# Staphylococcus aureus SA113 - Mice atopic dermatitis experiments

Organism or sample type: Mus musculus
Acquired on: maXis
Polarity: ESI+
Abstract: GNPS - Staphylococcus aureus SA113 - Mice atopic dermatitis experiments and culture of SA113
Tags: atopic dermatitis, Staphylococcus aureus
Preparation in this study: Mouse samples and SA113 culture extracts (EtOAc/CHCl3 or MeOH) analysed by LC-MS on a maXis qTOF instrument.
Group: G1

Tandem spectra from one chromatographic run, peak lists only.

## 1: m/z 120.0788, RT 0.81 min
120.079: 100
103.054: 6
98.933: 3

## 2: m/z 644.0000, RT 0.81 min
644.002: 100
565.948: 15
408.037: 9
392.029: 7
374.314: 13
365.002: 14

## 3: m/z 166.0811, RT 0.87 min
149.060: 4
121.085: 5
120.080: 100

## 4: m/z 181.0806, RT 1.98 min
181.083: 100
165.087: 6
159.966: 4
150.014: 2
134.068: 4
105.071: 6
105.032: 20
99.041: 5
97.966: 6

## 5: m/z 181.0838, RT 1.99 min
181.083: 100
175.019: 7
159.962: 5
158.015: 2
157.976: 5
139.961: 5
139.075: 5
105.032: 14
99.948: 7

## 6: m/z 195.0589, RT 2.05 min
195.060: 100
191.036: 9
179.067: 2
177.095: 8
160.131: 3
131.105: 4
95.084: 10

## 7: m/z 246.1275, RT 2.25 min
229.106: 16
229.021: 10
228.103: 6
211.093: 9
200.129: 44
195.096: 7
181.129: 11
173.126: 7
133.029: 12
132.028: 100
132.002: 10
104.026: 9

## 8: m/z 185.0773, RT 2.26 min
185.080: 100
168.072: 14
167.104: 23
167.075: 15
166.085: 12
163.112: 11
162.971: 10
161.952: 12
154.061: 12
154.034: 17
153.050: 9
126.957: 16
126.063: 19
125.064: 24
115.943: 9
102.066: 14
97.973: 15
97.064: 10

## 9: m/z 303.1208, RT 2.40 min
301.150: 5
274.125: 5
274.100: 4
273.118: 7
207.104: 5
199.075: 5
181.068: 10
171.107: 5
153.026: 6
143.105: 4
138.061: 15
137.059: 100
122.040: 7

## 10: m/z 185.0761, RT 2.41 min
170.054: 72
169.087: 19
167.105: 61
167.040: 18
163.886: 5
163.105: 15
163.076: 18
154.062: 15
153.049: 100
142.051: 24
141.959: 18
139.028: 26
129.884: 12
117.948: 7
109.065: 33
101.060: 25
98.967: 21

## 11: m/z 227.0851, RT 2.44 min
219.040: 60
211.141: 88
210.141: 48
209.112: 20
209.073: 100
209.045: 38
208.127: 83
197.077: 76
181.086: 41
167.062: 74
155.103: 52
151.040: 49
121.101: 43
84.048: 80
83.046: 15

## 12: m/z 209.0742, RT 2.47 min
178.053: 74
169.129: 85
153.084: 100
143.999: 55
140.080: 89
128.082: 28

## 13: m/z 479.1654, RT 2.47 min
317.124: 31
311.111: 20
299.112: 41
282.108: 19
281.103: 94
263.092: 32
228.095: 24
227.091: 68
221.080: 22
210.084: 20
209.080: 100
197.083: 45
195.062: 21
194.059: 21
186.083: 23
185.081: 96
178.064: 25
167.068: 17

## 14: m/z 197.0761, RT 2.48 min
197.079: 100
182.055: 29
179.103: 15
179.077: 30
178.131: 11
156.962: 8
155.986: 12
152.026: 7
151.039: 41
151.014: 7
139.037: 6
125.045: 9
123.011: 6
119.083: 8
93.072: 8

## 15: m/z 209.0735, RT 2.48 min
209.076: 100
195.058: 10
194.053: 30
182.055: 7
178.060: 12
178.042: 8
169.126: 4
153.090: 14
149.061: 25
99.043: 19

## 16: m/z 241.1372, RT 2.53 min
241.141: 100
225.110: 6
223.136: 13
211.145: 4
205.087: 3
197.126: 9
195.127: 5
189.029: 3
183.107: 3
181.077: 4
167.104: 3
165.089: 4
161.099: 4
155.066: 5
143.074: 2
110.027: 4
109.065: 5
97.062: 4

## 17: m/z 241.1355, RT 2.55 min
239.125: 25
225.152: 51
223.166: 56
223.042: 32
211.128: 60
207.146: 55
197.124: 38
181.086: 69
177.095: 50
175.068: 57
165.087: 55
155.107: 78
153.089: 100
147.123: 61
141.049: 33
105.043: 28
99.042: 44
96.089: 78

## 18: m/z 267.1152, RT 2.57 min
250.151: 81
249.151: 80
231.141: 84
225.103: 74
223.096: 97
221.151: 68
213.124: 87
211.089: 74
209.130: 75
205.085: 100
203.082: 90
191.074: 100
191.042: 74
167.108: 83
161.134: 71
145.098: 80
127.073: 67
101.061: 72

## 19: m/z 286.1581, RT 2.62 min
284.122: 6
267.126: 5
243.042: 4
240.158: 12
225.114: 5
213.113: 11
209.122: 6
173.063: 13
172.061: 100
144.071: 6
139.118: 4

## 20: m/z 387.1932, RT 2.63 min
385.236: 15
371.224: 11
273.167: 7
272.163: 14
261.146: 10
216.144: 10
216.031: 7
215.137: 59
213.103: 8
208.143: 50
207.138: 100
194.117: 8
189.130: 13
179.109: 9
149.094: 10
123.078: 18
121.063: 7
96.088: 9

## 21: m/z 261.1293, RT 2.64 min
245.156: 10
244.127: 23
243.161: 14
243.124: 100
243.090: 9
242.133: 13
226.117: 10
225.111: 9
209.119: 9
185.078: 9
169.089: 13
153.083: 11
151.076: 18
125.090: 14
124.089: 10
123.076: 17
105.069: 10
95.084: 11

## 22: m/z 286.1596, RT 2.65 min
284.150: 9
240.153: 5
213.112: 8
211.095: 8
173.063: 7
172.060: 100
144.067: 9

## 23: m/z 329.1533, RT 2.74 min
327.177: 56
312.165: 22
311.120: 23
294.093: 26
293.184: 36
275.112: 21
269.144: 26
233.078: 40
215.105: 30
203.073: 21
197.097: 33
185.095: 21
173.062: 29
149.091: 22
123.084: 21
108.052: 35
107.051: 100
107.034: 21

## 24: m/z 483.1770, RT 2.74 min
483.178: 100
481.251: 6
444.127: 6
331.094: 6
319.100: 6
297.161: 5
283.169: 5
282.114: 6
281.140: 23
267.117: 12
257.139: 7
251.092: 11
247.103: 9
242.089: 6
225.107: 11
173.130: 6
137.062: 7
107.086: 6

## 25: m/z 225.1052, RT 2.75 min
225.108: 100
207.107: 23
189.088: 19
181.122: 18
179.102: 16
177.052: 18
165.088: 16
160.076: 6
153.939: 16
146.998: 22
121.049: 15
119.049: 17
99.041: 27
83.081: 15

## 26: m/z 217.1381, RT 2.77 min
199.096: 40
198.129: 82
183.099: 64
172.128: 51
171.069: 52
153.085: 37
142.006: 21
135.080: 100
125.091: 18
97.098: 83
95.056: 75

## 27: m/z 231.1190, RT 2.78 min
231.121: 100
214.115: 17
213.115: 37
195.094: 8
185.125: 28
184.162: 9
177.092: 8
176.104: 11
167.104: 28
167.069: 13
157.091: 12
149.098: 7
139.108: 12
139.073: 18
131.085: 11
128.076: 15
121.105: 18
111.080: 10

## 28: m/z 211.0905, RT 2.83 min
211.091: 100
193.122: 19
193.091: 11
177.169: 9
175.112: 19
167.068: 10
165.128: 19
165.094: 8
149.063: 9
147.082: 11
135.115: 19
133.100: 13
121.066: 14
113.040: 13
107.084: 10
105.030: 11
99.029: 18
95.088: 11

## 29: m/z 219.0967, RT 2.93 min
201.098: 40
201.051: 25
191.105: 21
190.934: 18
189.090: 100
188.085: 15
183.105: 23
174.066: 42
170.071: 25
165.069: 28
161.087: 20
161.065: 16
160.094: 18
158.070: 21
157.065: 32
138.066: 16
131.087: 21
109.061: 19

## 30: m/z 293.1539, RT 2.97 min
291.117: 13
276.152: 19
276.082: 6
275.149: 100
274.110: 7
253.097: 6
229.149: 9
209.105: 5
203.069: 17
202.118: 10
201.106: 8
183.101: 10
173.117: 85
155.108: 9
132.018: 6
122.027: 8
109.104: 6
101.058: 5

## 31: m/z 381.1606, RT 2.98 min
365.233: 9
364.161: 22
363.157: 100
361.039: 11
360.251: 9
346.149: 16
345.145: 74
341.061: 13
335.144: 11
319.156: 32
289.147: 12
289.113: 11
287.113: 9
252.132: 10
239.098: 12
205.990: 12
193.090: 10
177.109: 9

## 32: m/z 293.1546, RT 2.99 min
291.120: 13
276.205: 13
275.149: 100
274.107: 16
261.112: 13
239.164: 19
230.148: 13
203.079: 13
201.111: 26
187.029: 14
173.114: 64
138.020: 13
133.100: 13
124.089: 16
109.098: 26
99.079: 14
97.062: 13
95.086: 15

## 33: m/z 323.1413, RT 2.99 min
321.181: 46
321.130: 100
307.119: 46
305.148: 93
301.068: 77
295.054: 57
280.116: 51
263.166: 82
249.140: 58
237.090: 80
223.130: 49
206.094: 73
197.083: 56
195.053: 48
159.123: 63
159.073: 62
130.069: 56
95.087: 90

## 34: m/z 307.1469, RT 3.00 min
307.147: 100
305.149: 10
305.103: 7
294.265: 3
290.166: 7
289.132: 18
283.127: 8
279.118: 8
273.119: 9
251.135: 5
250.151: 5
235.092: 10
223.091: 8
214.110: 10
160.060: 6

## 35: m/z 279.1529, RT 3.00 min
279.152: 100
262.139: 24
261.163: 23
261.106: 23
260.096: 28
244.138: 22
243.165: 33
237.090: 42
233.035: 26
223.076: 31
205.083: 24
189.161: 23
171.141: 29
163.069: 29
149.020: 62
139.112: 23
125.061: 30
111.043: 38

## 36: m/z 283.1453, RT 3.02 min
281.127: 61
267.174: 46
265.149: 86
265.125: 100
248.146: 44
238.164: 42
225.110: 41
207.102: 95
195.102: 50
186.153: 46
165.092: 94
161.134: 43
155.110: 52
123.043: 80
97.070: 53
95.087: 45
95.050: 42
91.050: 41

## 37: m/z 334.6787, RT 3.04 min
326.166: 15
318.161: 13
317.163: 42
299.140: 18
264.131: 12
243.124: 18
229.155: 74
229.115: 29
215.145: 11
212.102: 57
201.123: 100
195.075: 15
185.110: 12
183.152: 10
167.085: 13
156.100: 16
132.102: 14
86.098: 19

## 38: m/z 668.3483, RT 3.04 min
595.205: 13
538.255: 13
441.259: 31
440.254: 100
409.216: 13
389.149: 13
371.164: 15
369.212: 15
353.192: 13
309.155: 16
267.132: 19
229.154: 96
213.105: 15
212.100: 36
201.126: 13
195.074: 15
187.063: 13
167.082: 21

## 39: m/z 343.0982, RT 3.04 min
343.096: 9
341.191: 10
341.131: 8
206.121: 4
200.069: 4
199.060: 11
183.102: 6
182.053: 4
181.048: 100
145.049: 5
140.050: 6
101.059: 4

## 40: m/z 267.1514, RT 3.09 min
265.140: 12
251.159: 7
250.115: 15
249.111: 100
232.095: 5
221.122: 5
221.085: 7
218.095: 5
209.080: 5
205.088: 6
204.078: 6
193.086: 6
192.107: 5
187.073: 5
170.070: 5
159.075: 10
127.050: 5
112.076: 5

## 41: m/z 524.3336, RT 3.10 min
409.273: 60
323.184: 21
313.202: 18
312.192: 99
310.212: 19
293.133: 19
293.094: 25
283.109: 17
281.094: 20
267.156: 100
213.162: 45
200.103: 22
197.129: 45
181.051: 16
175.095: 18
169.131: 49
163.077: 17
116.070: 40

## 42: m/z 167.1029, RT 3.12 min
167.107: 100
151.072: 17
149.102: 34
144.001: 33
125.987: 17
125.091: 20
109.070: 23
100.936: 9
99.080: 17
93.069: 22
84.960: 15

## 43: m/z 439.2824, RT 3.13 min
424.205: 27
413.980: 29
329.134: 22
324.210: 33
287.090: 20
267.157: 27
265.154: 22
261.166: 23
254.140: 30
253.143: 28
249.107: 22
229.156: 97
226.902: 23
219.140: 25
212.153: 26
211.143: 100
183.147: 38
86.098: 22

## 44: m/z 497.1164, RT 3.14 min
495.256: 7
478.246: 6
462.264: 6
450.230: 6
441.222: 7
325.095: 8
311.142: 6
310.151: 7
297.145: 7
283.110: 6
280.165: 6
267.152: 30
263.095: 7
199.062: 21
182.996: 6
182.041: 8
181.046: 100
153.064: 7

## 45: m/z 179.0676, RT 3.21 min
179.067: 100
176.981: 6
168.045: 9
164.051: 7
162.061: 9
161.061: 23
150.079: 8
147.036: 12
133.100: 6
119.041: 12
95.047: 2

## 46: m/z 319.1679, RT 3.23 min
319.164: 11
301.165: 100
285.157: 10
284.152: 10
283.154: 45
265.141: 13
246.138: 14
245.134: 42
227.136: 10
227.103: 11
181.045: 10
173.091: 13
168.038: 12
167.032: 22
166.988: 11
145.104: 15
141.099: 11
136.121: 9

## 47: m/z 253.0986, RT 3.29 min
237.143: 40
235.137: 21
219.093: 32
217.153: 84
207.132: 100
176.097: 50
175.078: 64
167.072: 53
159.052: 80
157.097: 15
150.100: 55
117.092: 49
110.071: 51
98.978: 76

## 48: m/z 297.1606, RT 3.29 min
295.165: 100
281.140: 37
279.131: 31
279.097: 64
269.128: 37
263.161: 41
247.051: 31
238.156: 36
235.139: 32
219.207: 35
211.070: 30
189.160: 36
187.113: 32
177.128: 50
171.139: 32
169.082: 33
159.115: 36
159.079: 31

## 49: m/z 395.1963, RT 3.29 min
393.179: 50
393.154: 48
304.128: 44
303.109: 42
237.109: 36
227.065: 38
219.165: 30
217.126: 28
211.096: 83
209.116: 25
200.091: 35
193.142: 27
185.133: 27
177.085: 27
167.069: 100
159.117: 34
139.084: 29
133.100: 25

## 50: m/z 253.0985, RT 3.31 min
253.100: 100
245.071: 10
237.110: 11
236.123: 6
235.135: 18
233.131: 7
219.102: 11
217.105: 12
195.097: 15
193.082: 8
175.115: 16
171.098: 16
153.091: 10
151.095: 7
140.033: 8
137.140: 6
135.076: 12
131.078: 11

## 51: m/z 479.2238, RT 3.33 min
463.244: 16
381.274: 10
317.185: 17
315.132: 10
300.166: 12
299.165: 25
293.139: 12
282.154: 12
281.154: 100
272.172: 10
267.109: 16
189.088: 12
187.115: 22
187.100: 16
137.057: 11
133.061: 15
107.085: 12
107.049: 46

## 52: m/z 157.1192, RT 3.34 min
157.123: 32
139.112: 100
139.078: 34
138.999: 17
124.998: 23
121.102: 17
115.951: 17
112.122: 11
106.986: 14
97.096: 17
97.061: 25
95.089: 21
84.058: 12
83.050: 51
81.069: 25

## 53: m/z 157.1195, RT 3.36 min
157.123: 91
140.125: 23
140.079: 21
139.108: 100
130.054: 16
111.119: 16
97.062: 21
96.046: 18
95.086: 20
95.046: 18
83.050: 24

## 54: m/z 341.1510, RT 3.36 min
339.185: 100
339.144: 27
325.162: 32
323.121: 22
322.171: 27
267.115: 35
257.243: 25
257.052: 25
211.134: 22
207.106: 22
205.069: 29
191.035: 34
183.098: 21
181.053: 24
173.098: 31
163.083: 26
119.088: 22
93.071: 30

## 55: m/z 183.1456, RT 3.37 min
183.149: 90
179.955: 8
176.080: 16
167.141: 8
167.035: 6
165.085: 21
157.133: 20
156.140: 100
137.092: 17
123.036: 10
95.055: 8

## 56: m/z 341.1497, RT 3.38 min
339.177: 100
339.137: 39
305.154: 20
297.134: 23
289.219: 18
277.152: 20
263.186: 25
224.249: 21
213.114: 19
183.102: 22
181.076: 19
181.050: 84
173.129: 20
165.090: 19
143.113: 24
140.049: 21
137.023: 24
119.087: 23

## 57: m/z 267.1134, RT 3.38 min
249.185: 57
247.139: 51
246.068: 48
245.133: 52
231.134: 87
225.104: 57
223.101: 83
221.154: 45
220.095: 65
209.122: 100
197.137: 48
188.128: 75
163.105: 61
133.098: 72
112.083: 56
109.067: 59
100.046: 64
99.045: 71

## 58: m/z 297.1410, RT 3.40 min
295.152: 45
295.120: 66
279.138: 98
279.111: 70
277.145: 44
257.246: 79
243.128: 43
237.092: 69
225.093: 100
213.119: 68
211.063: 75
197.060: 64
178.090: 45
177.047: 45
135.085: 45
125.061: 49
123.083: 55
107.051: 79

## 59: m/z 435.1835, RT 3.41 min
433.245: 40
417.137: 31
324.157: 31
313.163: 25
309.194: 25
305.165: 29
304.152: 28
281.999: 25
234.075: 31
233.078: 100
227.241: 28
191.094: 27
181.056: 43
167.074: 27
139.078: 25
139.048: 42
108.055: 42
107.048: 62

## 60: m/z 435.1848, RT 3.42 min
417.141: 20
371.147: 19
357.112: 14
344.158: 16
318.967: 14
291.189: 19
251.170: 18
251.092: 13
235.011: 14
234.081: 27
233.077: 100
225.108: 30
187.093: 20
187.076: 15
181.054: 13
178.995: 13
139.053: 48
133.037: 16

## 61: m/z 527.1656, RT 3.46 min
525.303: 5
525.254: 5
343.102: 11
199.059: 10
185.080: 38
182.051: 11
181.049: 100

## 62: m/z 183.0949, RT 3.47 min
165.124: 31
161.096: 100
159.963: 38
155.029: 33
151.071: 48
148.080: 58
137.132: 64
125.057: 50
123.079: 67
113.952: 37
95.053: 42

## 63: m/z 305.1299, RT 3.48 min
303.028: 46
287.201: 80
285.201: 68
281.119: 55
271.061: 62
269.172: 60
253.173: 57
251.179: 49
243.072: 60
240.166: 46
239.084: 60
235.937: 68
233.112: 68
187.111: 48
181.121: 68
181.044: 56
179.072: 59
97.106: 100

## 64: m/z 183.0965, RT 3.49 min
183.100: 100
165.146: 6
164.068: 15
161.040: 23
157.140: 19
141.958: 12
102.089: 25

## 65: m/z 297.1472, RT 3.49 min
297.150: 100
295.156: 90
279.140: 91
263.171: 33
245.068: 32
239.231: 32
239.120: 27
237.095: 36
217.125: 27
191.092: 29
183.093: 31
183.057: 25
177.070: 38
171.095: 33
169.122: 26
143.106: 32
135.082: 30
133.090: 25

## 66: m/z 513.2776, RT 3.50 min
455.274: 6
342.186: 7
267.121: 10
246.118: 10
245.114: 100
217.134: 10
199.143: 21
172.148: 5
171.149: 18

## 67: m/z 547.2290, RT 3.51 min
511.329: 38
495.287: 39
347.127: 30
346.138: 36
343.113: 29
337.227: 39
337.107: 30
326.096: 28
303.126: 36
301.103: 31
301.054: 30
283.153: 40
277.094: 32
245.126: 58
233.081: 30
230.107: 100
212.091: 35
183.151: 61

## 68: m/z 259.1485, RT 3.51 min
257.244: 19
243.157: 100
243.124: 19
242.145: 14
241.145: 23
223.132: 13
214.150: 15
214.100: 9
207.131: 9
203.127: 25
187.999: 9
187.132: 50
185.926: 9
183.142: 7
177.085: 11
139.110: 20
129.087: 8
103.037: 9

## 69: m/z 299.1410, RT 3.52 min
297.147: 34
283.153: 100
282.180: 32
281.185: 26
280.198: 34
279.140: 28
261.161: 31
256.266: 31
247.126: 46
239.238: 50
239.118: 42
209.120: 52
209.099: 31
207.068: 27
205.119: 58
173.097: 36
105.062: 29
97.072: 43

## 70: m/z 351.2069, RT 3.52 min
349.165: 100
333.171: 42
331.221: 37
315.152: 39
305.105: 35
295.157: 37
272.135: 42
259.125: 35
256.054: 55
235.036: 39
221.080: 39
209.082: 45
207.141: 36
189.171: 56
189.088: 43
181.118: 36
177.049: 37
169.049: 50

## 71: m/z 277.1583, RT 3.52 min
259.155: 100
243.155: 10
242.152: 13
241.184: 8
241.142: 58
229.989: 10
215.126: 7
209.163: 7
203.127: 33
195.138: 15
195.102: 7
193.080: 8
185.123: 15
167.102: 13
167.084: 8
135.119: 9
121.107: 8
109.063: 7

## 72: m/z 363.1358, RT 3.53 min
363.136: 8
361.168: 15
347.138: 8
345.131: 12
333.122: 10
325.189: 7
309.201: 8
245.175: 7
213.106: 9
197.154: 8
189.118: 11
178.083: 7
168.989: 7
168.077: 10
167.069: 100
141.092: 8
139.079: 8
125.059: 8

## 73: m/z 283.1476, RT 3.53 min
283.148: 100
281.192: 9
267.121: 11
266.149: 14
265.226: 8
265.152: 13
260.107: 11
247.142: 8
247.097: 9
239.058: 8
227.126: 9
224.097: 9
203.037: 8
184.103: 10
175.060: 7
147.083: 8
139.038: 7
137.045: 8

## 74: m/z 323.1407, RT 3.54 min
321.165: 83
321.125: 71
321.112: 55
307.188: 100
282.035: 47
279.121: 46
267.188: 42
243.145: 46
209.064: 57
197.108: 63
161.121: 47
141.086: 41
137.091: 44
126.089: 50
121.102: 44
113.094: 43
113.019: 58
109.099: 42
